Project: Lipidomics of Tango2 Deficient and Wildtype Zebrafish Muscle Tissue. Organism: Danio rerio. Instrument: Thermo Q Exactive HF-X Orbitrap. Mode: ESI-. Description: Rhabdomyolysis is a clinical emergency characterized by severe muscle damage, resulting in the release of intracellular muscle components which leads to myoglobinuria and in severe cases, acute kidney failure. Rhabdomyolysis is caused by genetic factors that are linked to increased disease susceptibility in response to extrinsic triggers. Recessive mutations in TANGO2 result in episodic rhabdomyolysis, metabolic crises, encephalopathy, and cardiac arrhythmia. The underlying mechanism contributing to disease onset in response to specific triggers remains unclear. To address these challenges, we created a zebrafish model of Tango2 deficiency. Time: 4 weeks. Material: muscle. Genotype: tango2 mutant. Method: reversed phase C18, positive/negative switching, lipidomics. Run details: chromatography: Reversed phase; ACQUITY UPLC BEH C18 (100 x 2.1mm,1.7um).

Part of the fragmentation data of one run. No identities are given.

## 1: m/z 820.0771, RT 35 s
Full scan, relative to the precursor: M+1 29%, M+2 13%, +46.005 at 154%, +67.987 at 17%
60.9180 (284)
60.9210 (161)
138.9177 (121)
301.7086 (281)
388.0742 (136)
820.0787 (1000)

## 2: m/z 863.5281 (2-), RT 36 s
60.9194 (496)
60.9225 (903)
64.6219 (403)
73.0053 (412)
114.1679 (434)
151.3954 (421)
167.4998 (406)
213.0148 (1000)
234.2069 (434)
251.4697 (483)
434.6259 (446)
459.2951 (420)
702.5703 (926)
813.2845 (435)

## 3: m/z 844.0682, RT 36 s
60.9205 (1000)
65.9227 (439)
72.9143 (499)
111.9303 (528)
187.8181 (398)
246.8808 (389)
397.0128 (446)
541.5883 (430)
703.0545 (865)

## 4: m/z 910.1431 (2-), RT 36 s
67.1021 (269)
75.9787 (240)
96.4847 (249)
123.2940 (256)
193.4396 (268)
215.0264 (264)
226.5669 (259)
231.5285 (241)
234.4503 (240)
301.7034 (1000)
345.7298 (256)
354.1207 (313)
432.3055 (277)
545.9041 (284)
703.0497 (458)
742.1199 (305)

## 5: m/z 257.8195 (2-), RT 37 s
218.1544 (21)
219.8455 (457)
221.8425 (1000)
257.8195 (26)

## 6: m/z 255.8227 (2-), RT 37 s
219.8455 (1000)

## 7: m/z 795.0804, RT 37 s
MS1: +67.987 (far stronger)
60.9178 (696)
60.9209 (364)
63.0228 (323)
72.0351 (326)
94.8616 (373)
106.1105 (307)
213.0141 (354)
301.7042 (872)
308.3338 (312)
701.7675 (371)
795.0767 (1000)

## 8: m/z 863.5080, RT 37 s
139.9304 (96)
213.0126 (157)
215.9255 (1000)
435.0232 (146)

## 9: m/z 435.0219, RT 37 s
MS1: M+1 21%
141.0611 (6)
215.9055 (15)
215.9317 (51)
236.8084 (7)
306.9996 (6)
327.0060 (17)
347.0109 (30)
394.4155 (6)
395.0105 (10)
399.9812 (7)
415.0218 (27)
435.0231 (1000)

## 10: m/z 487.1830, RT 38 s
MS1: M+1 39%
73.0398 (840)
173.0563 (113)
259.1069 (1000)
354.0297 (87)
356.7840 (81)
360.0345 (80)
487.1830 (558)

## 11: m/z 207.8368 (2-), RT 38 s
125.8725 (544)
127.8695 (1000)
157.8626 (145)
159.8596 (276)
162.8387 (428)
163.8465 (412)
163.9857 (34)
207.8379 (55)

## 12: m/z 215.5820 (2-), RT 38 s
122.8934 (34)
125.8725 (1000)
126.8802 (82)
157.8625 (316)
170.8701 (44)

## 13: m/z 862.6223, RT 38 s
213.0148 (608)
219.0879 (1000)
309.2475 (281)
665.0366 (308)
770.3553 (273)

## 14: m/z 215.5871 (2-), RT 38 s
122.8933 (32)
125.8724 (1000)
126.8802 (85)
157.8626 (287)
170.8706 (43)
219.0713 (21)

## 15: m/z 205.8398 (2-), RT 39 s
125.8724 (1000)
157.8625 (281)
160.8416 (290)
161.8495 (280)
162.9825 (26)
205.8397 (37)

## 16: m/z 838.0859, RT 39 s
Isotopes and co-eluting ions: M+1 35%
60.9181 (1000)
60.9214 (468)
63.0599 (294)
301.7054 (779)
563.2938 (374)
702.3605 (527)
838.0911 (963)

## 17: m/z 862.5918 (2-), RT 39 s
60.7628 (230)
62.1955 (145)
65.3543 (121)
69.7550 (112)
83.9327 (107)
87.7709 (128)
91.8699 (128)
104.9987 (120)
173.3517 (116)
213.0142 (121)
215.7427 (392)
215.7690 (1000)
225.3702 (124)
228.9972 (119)
504.5357 (135)
564.3660 (126)

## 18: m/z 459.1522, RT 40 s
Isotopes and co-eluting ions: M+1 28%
215.2429 (501)
215.2637 (33)
245.0908 (1000)
301.7060 (64)
459.1527 (305)

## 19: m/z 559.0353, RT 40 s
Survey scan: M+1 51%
177.0007 (19)
215.2339 (274)
243.8675 (19)
439.2353 (23)
504.6770 (21)
559.0363 (1000)

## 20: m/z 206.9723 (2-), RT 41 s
75.0023 (57)
118.9922 (486)
125.8724 (339)
126.8728 (46)
127.8695 (621)
157.8624 (82)
159.8595 (149)
162.8385 (260)
162.9824 (1000)
163.8464 (261)
174.8607 (26)
206.9717 (244)
217.0195 (47)

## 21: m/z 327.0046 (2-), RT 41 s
51.0135 (19)
51.1428 (19)
59.8890 (17)
60.3262 (17)
60.9183 (21)
60.9219 (48)
62.2280 (18)
66.3666 (16)
117.1410 (20)
125.8726 (17)
169.9088 (18)
269.5440 (21)
286.9923 (94)
301.7060 (58)
307.0004 (210)
327.0053 (1000)

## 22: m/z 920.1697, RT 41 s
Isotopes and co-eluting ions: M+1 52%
65.6077 (297)
74.8216 (293)
78.7798 (354)
115.2466 (303)
132.4522 (312)
219.0140 (1000)
279.5710 (316)

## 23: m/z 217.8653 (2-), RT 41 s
127.8695 (1000)
128.8774 (76)
159.8595 (266)
172.8667 (40)
181.8975 (50)

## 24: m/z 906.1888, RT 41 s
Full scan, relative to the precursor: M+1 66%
83.0867 (810)
95.8590 (722)
285.1285 (771)
289.7533 (804)
333.7902 (726)
481.4685 (892)
679.4523 (919)
702.6296 (1000)
727.9491 (905)

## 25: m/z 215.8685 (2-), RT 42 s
125.8725 (1000)
126.8806 (80)
157.8626 (304)
170.8705 (37)
217.4815 (27)

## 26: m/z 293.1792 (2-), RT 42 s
60.5705 (26)
69.2615 (14)
96.9592 (497)
104.8865 (13)
164.8355 (32)
213.9118 (15)
218.9901 (70)
252.9893 (25)
272.9969 (22)
293.1797 (1000)

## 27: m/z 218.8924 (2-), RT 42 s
61.9871 (218)
127.8696 (609)
128.8700 (430)
129.8665 (889)
160.8419 (1000)
160.8567 (198)
161.8558 (383)
170.9862 (341)
172.8819 (189)
174.9900 (986)
175.0372 (351)
178.9928 (373)
184.8761 (236)
198.9817 (500)
199.0004 (312)
201.8350 (787)
201.8797 (242)
202.8866 (367)

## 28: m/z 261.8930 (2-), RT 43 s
79.6624 (31)
87.0508 (34)
99.9247 (30)
120.7254 (31)
135.3857 (29)
160.8417 (68)
162.8398 (34)
184.8764 (54)
202.8871 (68)
210.8929 (91)
218.0975 (32)
218.8740 (98)
219.8454 (1000)
220.8533 (71)
223.8394 (398)
224.9082 (59)
225.8354 (46)
228.9027 (213)
242.9189 (190)
246.8691 (380)
261.8927 (537)
279.8572 (120)

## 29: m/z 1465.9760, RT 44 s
156.1701 (145)
218.0691 (1000)
227.7469 (147)
250.9966 (147)
256.2389 (172)

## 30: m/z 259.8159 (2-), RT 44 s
60.9263 (23)
217.8510 (29)
221.8425 (1000)
223.8393 (591)
259.8166 (40)
